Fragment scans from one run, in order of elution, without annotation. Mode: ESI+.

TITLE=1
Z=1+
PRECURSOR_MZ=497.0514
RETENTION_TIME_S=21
158.9968 / 51, 170.9961 / 49, 172.9535 / 42, 189.0077 / 51, 196.9534 / 94, 214.9639 / 284, 226.9647 / 75, 244.9721 / 109, 256.9731 / 58, 274.9751 / 83
316.9868 / 999, 334.9959 / 798, 358.0124 / 45
//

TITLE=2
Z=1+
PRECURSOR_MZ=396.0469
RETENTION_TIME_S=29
171.9999 / 184, 218.0056 / 999, 275.0269 / 222
//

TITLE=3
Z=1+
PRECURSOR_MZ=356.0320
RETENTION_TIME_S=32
146.0132 / 94, 148.0759 / 40, 164.0234 / 118, 218.0704 / 157, 228.0548 / 63, 236.0812 / 48, 258.0651 / 272, 276.0758 / 999, 294.0862 / 99
//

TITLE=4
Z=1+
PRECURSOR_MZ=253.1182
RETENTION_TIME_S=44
60.0449 / 135, 69.0704 / 109, 73.0651 / 65, 87.0442 / 97, 89.0599 / 173, 97.0651 / 140, 103.0391 / 285, 120.0810 / 146, 121.0398 / 334, 121.0859 / 58
131.0703 / 40, 133.0861 / 125, 139.0501 / 273, 159.0555 / 37, 166.0863 / 196, 172.9523 / 47, 177.0658 / 41, 235.1081 / 870, 253.1201 / 999
//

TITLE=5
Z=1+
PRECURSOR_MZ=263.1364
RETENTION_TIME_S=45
61.0712 / 39, 70.0828 / 38, 87.0442 / 162, 142.9388 / 139, 164.9203 / 285, 199.0642 / 92, 217.0753 / 136, 263.1364 / 999
//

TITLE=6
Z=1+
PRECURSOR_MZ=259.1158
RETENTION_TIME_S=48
58.0657 / 120, 124.1195 / 64, 172.9433 / 73, 225.8244 / 60, 259.1159 / 999
//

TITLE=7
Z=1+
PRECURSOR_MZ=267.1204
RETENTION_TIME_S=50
66.9581 / 54, 74.0605 / 150, 77.9621 / 57, 103.9815 / 71, 105.9373 / 57, 139.0504 / 83, 165.0554 / 72, 187.0281 / 71, 189.0555 / 128, 197.0123 / 117
205.0384 / 118, 267.1227 / 999
//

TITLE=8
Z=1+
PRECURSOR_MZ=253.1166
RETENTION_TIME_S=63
121.0399 / 54, 193.0836 / 999, 235.1082 / 167
//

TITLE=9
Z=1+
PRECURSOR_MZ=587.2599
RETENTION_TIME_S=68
142.0179 / 111, 160.0283 / 161, 183.0443 / 300, 201.0548 / 999, 203.0341 / 238, 219.0656 / 171, 221.0451 / 105, 225.0551 / 95, 227.0344 / 110, 227.0696 / 106
243.0648 / 86, 245.0452 / 100, 251.0708 / 177, 268.0972 / 306, 269.0811 / 183, 310.1077 / 144, 327.1342 / 81, 329.1137 / 268, 373.1035 / 182, 415.1138 / 208
459.1739 / 100, 501.1871 / 196
//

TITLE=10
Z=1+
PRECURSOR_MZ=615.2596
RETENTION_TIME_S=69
136.8367 / 58, 191.0407 / 374, 215.0411 / 75, 233.0511 / 106, 274.8713 / 58, 319.1246 / 999, 540.0093 / 64, 615.2636 / 80
//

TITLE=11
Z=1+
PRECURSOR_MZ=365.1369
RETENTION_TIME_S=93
85.9416 / 64, 347.1678 / 188, 365.1363 / 999
//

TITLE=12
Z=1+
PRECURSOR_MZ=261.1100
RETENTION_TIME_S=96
53.9660 / 59, 59.0017 / 57, 59.0895 / 53, 67.9890 / 74, 77.0548 / 62, 98.9384 / 62, 212.2500 / 84, 261.1100 / 999
//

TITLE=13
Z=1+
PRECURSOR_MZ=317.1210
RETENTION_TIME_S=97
54.0571 / 53, 87.0444 / 80, 132.1474 / 67, 159.1915 / 72, 299.2112 / 77, 317.1217 / 999
//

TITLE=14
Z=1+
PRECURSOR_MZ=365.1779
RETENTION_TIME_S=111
112.8468 / 49, 187.0397 / 51, 221.1264 / 67, 347.1682 / 999, 365.1791 / 878
//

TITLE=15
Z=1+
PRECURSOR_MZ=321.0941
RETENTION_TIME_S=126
85.0109 / 150, 99.0264 / 359, 133.0142 / 200, 145.0320 / 72, 147.0299 / 131, 147.0766 / 48, 175.0249 / 999
//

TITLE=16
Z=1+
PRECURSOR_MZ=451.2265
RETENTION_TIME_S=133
142.0809 / 41, 203.0531 / 166, 204.9904 / 48, 267.8840 / 41, 271.0938 / 42, 332.7684 / 44, 368.1404 / 46, 391.1945 / 999, 402.8142 / 43
//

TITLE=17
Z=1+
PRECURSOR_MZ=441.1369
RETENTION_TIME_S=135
63.9965 / 355, 113.0207 / 653, 123.0438 / 678, 151.0388 / 526, 165.0556 / 441, 185.0416 / 551, 259.0796 / 603, 271.0605 / 999, 301.0569 / 407, 303.0884 / 850
//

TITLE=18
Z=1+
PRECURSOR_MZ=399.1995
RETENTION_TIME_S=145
141.1013 / 52, 381.1881 / 152, 399.1954 / 999
//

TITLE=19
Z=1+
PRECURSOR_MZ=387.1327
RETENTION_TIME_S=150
213.0435 / 247, 231.0543 / 999, 249.0650 / 414, 254.0702 / 43, 387.1326 / 293
//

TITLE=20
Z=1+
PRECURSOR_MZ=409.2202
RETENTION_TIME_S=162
98.8946 / 22, 103.1286 / 23, 153.0550 / 60, 156.9658 / 24, 167.0697 / 61, 242.2056 / 22, 344.1930 / 24, 351.1805 / 35, 391.2122 / 147, 409.2256 / 999
//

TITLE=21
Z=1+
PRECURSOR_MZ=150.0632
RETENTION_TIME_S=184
105.0335 / 197, 106.0368 / 669, 150.0630 / 999
//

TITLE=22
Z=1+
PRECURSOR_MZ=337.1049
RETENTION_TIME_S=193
69.0341 / 19, 69.0702 / 23, 71.0495 / 26, 91.9020 / 46, 95.0494 / 32, 95.0856 / 40, 99.0442 / 32, 105.0696 / 23, 109.0647 / 48, 123.0801 / 36
125.0960 / 78, 131.0849 / 26, 135.0804 / 34, 175.0753 / 22, 185.2166 / 21, 210.1949 / 25, 221.9394 / 23, 237.1097 / 48, 301.1439 / 36, 319.1570 / 46
319.1902 / 42, 337.1053 / 999
//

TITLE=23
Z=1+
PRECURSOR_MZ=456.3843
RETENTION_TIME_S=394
57.0704 / 132, 81.0702 / 120, 95.0858 / 363, 107.0857 / 188, 109.1013 / 155, 121.1012 / 215, 133.1014 / 129, 135.1168 / 177, 149.1326 / 173, 161.1324 / 122
175.1486 / 105, 189.1647 / 164, 191.1797 / 307, 203.1796 / 211, 206.1545 / 232, 217.1951 / 127, 220.1696 / 381, 248.2006 / 228, 410.3427 / 206, 428.3524 / 999
438.3656 / 114, 456.3894 / 861
//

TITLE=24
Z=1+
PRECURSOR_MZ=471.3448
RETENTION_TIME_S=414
65.8835 / 57, 76.0144 / 63, 83.0854 / 77, 85.1020 / 77, 89.0356 / 60, 95.0854 / 140, 107.0856 / 82, 109.1014 / 87, 121.1016 / 72, 137.0709 / 65
140.0689 / 67, 147.1172 / 77, 231.2111 / 136, 260.9750 / 64, 320.0434 / 87, 453.3361 / 78, 471.3491 / 999
//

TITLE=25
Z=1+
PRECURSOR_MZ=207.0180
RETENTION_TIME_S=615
115.9642 / 999, 116.9720 / 58, 133.9747 / 402, 156.9908 / 58, 165.9911 / 77, 184.0017 / 137
//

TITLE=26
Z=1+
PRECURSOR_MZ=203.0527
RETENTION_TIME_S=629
84.9598 / 135, 192.9107 / 174, 203.0529 / 999
//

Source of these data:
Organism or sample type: Homo sapiens
Acquired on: Q Exactive
Preparation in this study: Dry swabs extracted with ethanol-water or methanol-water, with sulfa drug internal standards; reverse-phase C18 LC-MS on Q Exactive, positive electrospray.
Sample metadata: material: skin swab; time: day 6; clinical group: Staphylococcus aureus device infection; method: C18 reverse phase, positive ESI, Q Exactive; extract: ethanol-water (1:1); treatment: bacteriophage therapy with antibiotics
Title: Bacteriophage
Accession: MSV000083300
